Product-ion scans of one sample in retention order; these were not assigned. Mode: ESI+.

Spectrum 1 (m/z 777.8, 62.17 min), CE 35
763.1|100.00%
759.9|90.53%
753.5|79.44%
766.3|55.62%
758.8|48.68%
733.4|46.09%
730.9|44.38%
621.3|40.31%
732.0|40.01%
724.5|32.25%
755.2|32.15%
657.3|31.62%
761.2|30.81%
741.1|21.98%
552.2|20.18%
714.4|19.25%
699.2|17.91%
683.0|17.83%
739.9|17.55%
630.8|16.86%
587.3|15.66%
680.9|14.75%
667.8|14.72%
630.1|14.58%
661.4|14.48%
548.2|14.00%
531.9|13.12%
664.2|12.76%
606.3|11.89%
748.2|10.55%
631.6|10.17%
689.0|10.11%
641.2|9.59%
337.5|9.44%
679.5|9.19%
704.9|8.94%

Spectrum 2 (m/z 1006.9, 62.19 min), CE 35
977.8|100.00%
979.3|65.09%
982.6|41.11%
954.6|28.69%
991.9|18.52%
292.9|17.60%
414.0|13.43%
918.0|13.43%
741.4|12.81%
584.3|12.62%
988.9|11.08%
991.2|9.81%
961.7|9.63%
704.7|8.42%
641.1|7.57%
676.5|7.34%
715.3|6.48%
975.2|5.00%
915.6|4.30%
970.7|4.21%
980.0|3.94%
992.9|3.51%

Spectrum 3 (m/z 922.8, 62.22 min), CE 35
899.6|100.00%
907.1|96.88%
914.8|86.28%
875.9|58.84%
867.3|58.79%
904.2|51.71%
744.4|41.09%
891.1|34.59%
908.1|30.03%
257.9|29.83%
831.9|29.79%
854.3|28.64%
908.8|27.32%
859.0|18.51%
894.6|18.47%
754.1|13.76%
603.1|13.12%
876.7|11.37%
708.9|11.08%
798.6|11.07%
900.9|11.07%
819.8|10.70%
884.9|9.45%
838.8|8.92%
363.1|8.84%

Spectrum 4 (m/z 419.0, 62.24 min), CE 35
401.0|100.00%
330.0|21.64%
328.9|11.73%
331.0|10.35%
403.0|8.94%
378.0|8.00%
373.1|7.86%
401.7|7.62%
382.9|6.90%
418.6|6.48%
327.9|6.46%
377.1|4.80%

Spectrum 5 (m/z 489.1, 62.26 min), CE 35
401.1|100.00%
470.8|23.90%
442.9|5.52%
469.0|5.07%
429.9|4.34%
452.9|4.18%

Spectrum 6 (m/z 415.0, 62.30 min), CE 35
327.1|100.00%
344.9|10.40%
396.9|9.75%
399.2|4.70%

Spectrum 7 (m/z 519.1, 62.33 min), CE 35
281.1|100.00%
500.8|98.39%
482.9|45.00%
503.1|41.41%
501.8|20.42%
475.0|16.48%
498.7|14.72%
460.0|12.48%
477.8|10.99%
472.8|10.91%
393.0|10.89%
480.9|9.89%
298.7|8.53%
351.2|6.56%
483.7|5.78%
445.5|5.62%
415.0|5.47%
455.6|5.38%
341.2|4.77%
247.1|4.74%
297.1|3.73%
510.9|3.38%
491.0|3.24%
423.0|3.23%
489.9|3.11%
459.3|3.05%
451.3|3.03%

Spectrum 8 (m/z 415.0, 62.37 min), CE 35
326.9|100.00%
344.8|11.63%
396.8|11.63%
399.1|3.15%

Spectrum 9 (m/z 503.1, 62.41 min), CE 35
281.0|100.00%
415.0|28.03%
484.8|17.74%
341.1|11.00%
221.1|7.45%
298.8|5.35%
466.9|4.82%
485.9|3.57%

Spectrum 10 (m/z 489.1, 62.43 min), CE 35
401.0|100.00%
470.9|22.97%
452.9|7.76%
418.2|3.94%
471.9|3.60%

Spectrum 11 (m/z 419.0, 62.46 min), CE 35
400.9|100.00%
330.1|24.94%
403.1|18.71%
329.0|11.41%
400.2|10.43%
382.9|9.33%
331.2|8.12%
401.9|7.70%
418.9|6.46%
378.0|4.57%
327.9|4.01%
374.8|3.27%

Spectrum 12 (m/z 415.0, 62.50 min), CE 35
327.0|100.00%
344.9|9.53%
397.0|7.59%
399.1|3.66%
344.1|3.64%
396.4|3.50%

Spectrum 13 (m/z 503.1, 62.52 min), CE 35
281.1|100.00%
415.0|24.49%
484.8|14.89%
341.0|10.25%
221.1|6.71%
298.8|6.26%
502.9|3.20%
298.2|3.17%
265.1|3.06%

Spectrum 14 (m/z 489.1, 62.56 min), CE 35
401.1|100.00%
470.8|16.05%
452.8|5.41%
471.8|5.18%
418.5|3.85%
443.0|3.80%

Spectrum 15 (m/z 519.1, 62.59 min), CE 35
500.8|100.00%
281.1|76.32%
503.1|38.50%
501.8|26.54%
482.9|14.89%
473.0|9.00%
298.9|8.17%
477.7|6.86%
499.0|6.83%
475.0|6.32%
265.1|6.09%
437.7|5.96%
221.2|5.84%
483.9|5.31%
415.4|5.22%
476.1|4.06%
455.6|3.97%
482.1|3.57%
231.1|3.25%
495.4|3.11%

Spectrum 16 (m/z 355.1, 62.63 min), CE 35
267.1|100.00%
285.0|16.31%
339.1|4.79%
336.9|4.06%

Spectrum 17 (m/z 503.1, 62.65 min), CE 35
281.0|100.00%
415.0|32.52%
484.9|15.03%
341.1|10.41%
221.2|8.88%
298.8|7.36%
485.9|4.41%
456.8|3.91%
467.0|3.28%

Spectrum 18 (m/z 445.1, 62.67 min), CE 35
429.0|100.00%
341.1|21.22%
426.8|19.92%
427.9|3.21%

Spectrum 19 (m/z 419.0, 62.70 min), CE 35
401.0|100.00%
330.0|19.34%
403.1|19.23%
400.2|11.37%
401.9|10.10%
329.0|9.71%
418.8|7.81%
331.0|6.09%
377.8|4.34%
372.8|3.73%
382.9|3.62%
399.0|3.10%
328.1|3.05%

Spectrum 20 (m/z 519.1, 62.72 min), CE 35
281.1|100.00%
500.8|90.72%
503.1|56.20%
472.8|30.20%
501.8|18.74%
518.9|13.32%
456.3|12.57%
298.8|12.44%
482.8|10.90%
490.7|10.21%
414.9|9.20%
455.4|7.36%
499.0|7.12%
433.2|6.49%
464.8|6.39%
474.9|6.22%
477.9|5.51%
361.1|5.41%
404.7|5.18%
438.3|4.46%
388.3|3.98%
381.0|3.85%
504.8|3.85%
459.9|3.81%
467.1|3.81%
253.0|3.78%
499.8|3.75%
482.0|3.70%
413.2|3.42%
340.8|3.38%
294.8|3.32%
495.6|3.16%
265.1|3.05%

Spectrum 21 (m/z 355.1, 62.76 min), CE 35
267.0|100.00%
284.9|16.63%
339.1|3.64%
336.9|3.36%

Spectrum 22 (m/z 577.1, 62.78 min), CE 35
559.0|100.00%
221.0|55.81%
281.1|54.39%
355.2|44.58%
540.8|30.40%
489.2|29.39%
415.3|25.90%
558.3|24.21%
531.0|21.03%
513.9|14.58%
267.1|13.81%
556.8|13.59%
518.4|11.78%
559.9|10.85%
513.0|10.82%
298.8|9.11%
541.8|9.00%
354.6|8.95%
516.9|8.88%
264.9|8.69%
546.0|8.63%
577.0|7.70%
496.9|6.24%
548.6|5.32%
523.7|4.88%
284.9|4.82%
535.5|4.67%
533.7|4.58%
417.5|4.57%
498.1|4.30%
539.1|4.30%
401.3|4.20%
522.9|3.77%
536.8|3.74%
503.0|3.72%
526.3|3.61%

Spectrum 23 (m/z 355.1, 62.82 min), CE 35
267.0|100.00%
284.9|18.21%
336.9|5.46%
339.1|4.89%

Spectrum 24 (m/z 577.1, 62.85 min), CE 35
559.0|100.00%
355.2|70.51%
415.0|38.40%
221.1|31.54%
281.1|23.56%
489.1|17.07%
558.4|16.54%
559.9|14.14%
267.1|13.35%
576.8|13.29%
556.6|12.59%
530.8|11.40%
542.0|11.26%
531.7|8.33%
541.1|7.14%
513.5|6.74%
538.9|6.37%
459.0|6.19%
533.5|5.02%
523.8|4.85%
557.3|4.66%
549.8|4.61%
476.9|4.48%
265.2|4.39%
483.2|4.32%
432.1|3.86%
400.9|3.73%
516.8|3.73%
481.7|3.49%
536.1|3.38%
491.0|3.34%
545.1|3.20%
358.1|3.19%
249.0|3.02%

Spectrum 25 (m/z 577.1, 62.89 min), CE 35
558.8|100.00%
281.1|93.41%
221.2|93.02%
355.2|76.17%
415.0|56.64%
558.2|47.12%
559.7|30.86%
267.2|29.13%
540.8|26.59%
576.8|25.56%
488.9|20.97%
530.8|19.08%
548.7|17.48%
401.0|12.41%
515.6|11.45%
462.8|11.26%
429.1|10.77%
533.1|10.46%
500.8|9.99%
520.0|8.93%
556.5|8.79%
513.2|8.60%
536.2|8.01%
552.5|7.59%
492.2|7.37%
264.9|7.17%
333.3|7.06%
494.9|6.62%
516.9|6.17%
518.0|6.12%
514.1|6.01%
419.8|5.98%
481.1|5.65%
440.9|5.36%
514.9|5.34%
482.7|5.33%

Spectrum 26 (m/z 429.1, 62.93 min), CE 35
341.1|100.00%
358.5|13.48%
410.8|6.11%
319.0|5.37%

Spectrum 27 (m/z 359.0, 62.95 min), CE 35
341.0|100.00%
270.0|22.78%
269.1|13.99%
358.8|11.97%
327.0|9.53%
268.3|9.50%
270.9|9.17%
341.9|7.31%
287.1|6.90%
287.9|4.57%
330.9|3.51%

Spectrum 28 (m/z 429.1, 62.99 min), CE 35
341.1|100.00%
358.7|10.85%
410.8|7.59%
319.0|6.50%

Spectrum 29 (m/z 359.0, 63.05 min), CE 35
341.0|100.00%
270.0|24.88%
269.1|13.89%
327.1|11.57%
270.9|9.58%
358.7|8.06%
288.0|6.40%
268.1|6.12%
341.9|4.34%
342.9|3.43%
317.8|3.37%
287.0|3.15%

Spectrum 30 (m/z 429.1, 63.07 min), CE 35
341.0|100.00%
358.5|12.31%
410.9|7.05%
319.0|5.40%

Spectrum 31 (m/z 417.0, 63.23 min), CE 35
401.0|100.00%
403.1|22.17%
330.1|20.56%
400.3|17.13%
329.0|11.56%
401.9|9.06%
331.1|7.85%
328.2|6.52%
382.9|5.22%
346.2|4.15%
377.8|3.78%
373.1|3.63%
390.9|3.03%

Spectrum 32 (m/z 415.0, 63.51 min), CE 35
327.0|100.00%
396.9|12.67%
344.9|10.51%
399.1|5.08%

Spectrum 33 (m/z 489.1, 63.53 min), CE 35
401.1|100.00%
470.9|19.03%
418.2|5.08%
375.0|3.62%
470.2|3.32%
488.7|3.06%

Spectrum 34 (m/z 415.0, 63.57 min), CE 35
327.0|100.00%
396.9|11.63%
344.9|7.25%
399.1|4.65%
344.3|3.98%

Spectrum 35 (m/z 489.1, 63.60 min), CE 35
401.0|100.00%
470.8|23.56%
453.0|5.38%
418.8|4.12%

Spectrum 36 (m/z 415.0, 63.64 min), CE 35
327.0|100.00%
397.1|11.60%
344.9|11.43%
399.1|4.76%

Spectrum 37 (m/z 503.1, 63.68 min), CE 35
281.1|100.00%
415.2|33.79%
484.8|16.91%
341.1|11.88%
221.2|8.24%
298.2|7.48%
265.2|4.32%
298.9|4.12%
485.8|3.35%
467.0|3.16%

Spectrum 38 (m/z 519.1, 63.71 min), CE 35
500.8|100.00%
281.1|85.11%
503.0|53.47%
472.8|17.07%
501.6|15.78%
519.0|10.27%
482.9|8.22%
456.9|7.56%
477.9|6.69%
486.4|6.63%
425.1|6.15%
483.9|5.59%
298.1|5.39%
474.1|5.30%
498.9|5.05%
482.0|4.76%
495.8|4.47%
375.3|4.28%
221.1|4.11%
459.6|4.03%
422.5|3.79%
456.1|3.60%
480.9|3.54%
516.9|3.40%

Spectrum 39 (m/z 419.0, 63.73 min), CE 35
400.9|100.00%
330.1|29.13%
403.1|15.82%
329.1|9.38%
328.1|9.27%
401.9|9.01%
331.0|8.57%
374.9|7.71%
400.3|7.65%
382.9|6.73%
419.0|5.63%
373.0|5.05%
399.0|4.04%
346.9|3.50%

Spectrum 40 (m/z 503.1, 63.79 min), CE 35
281.1|100.00%
415.1|24.90%
484.9|13.49%
341.2|9.23%
221.1|8.01%
298.8|6.48%
265.0|3.67%
485.9|3.09%

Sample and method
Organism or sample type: Homo sapiens
MS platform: Thermo LTQ XL
Study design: In-gel proteomic characterization of pooled exercise-induced sweat to deepen coverage of the sweat protein content. Pooled sweat was separated on two SDS-PAGE gels with different loading (peptide-based vs protein-based), and gel slices were analysed.
Preparation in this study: Sweat pooled, frozen, lyophilized; SDS-PAGE in 2 gels (175 ug peptides or 2 ug protein), slices excised, in-gel digested, reversed-phase nanoLC-MS/MS (Easy-Spray PepMap) on LTQ XL.
Method: gel loaded with 2ug_Protein
Treatment: exercise on treadmill
Fraction: gel slice L
Material: sweat
Title: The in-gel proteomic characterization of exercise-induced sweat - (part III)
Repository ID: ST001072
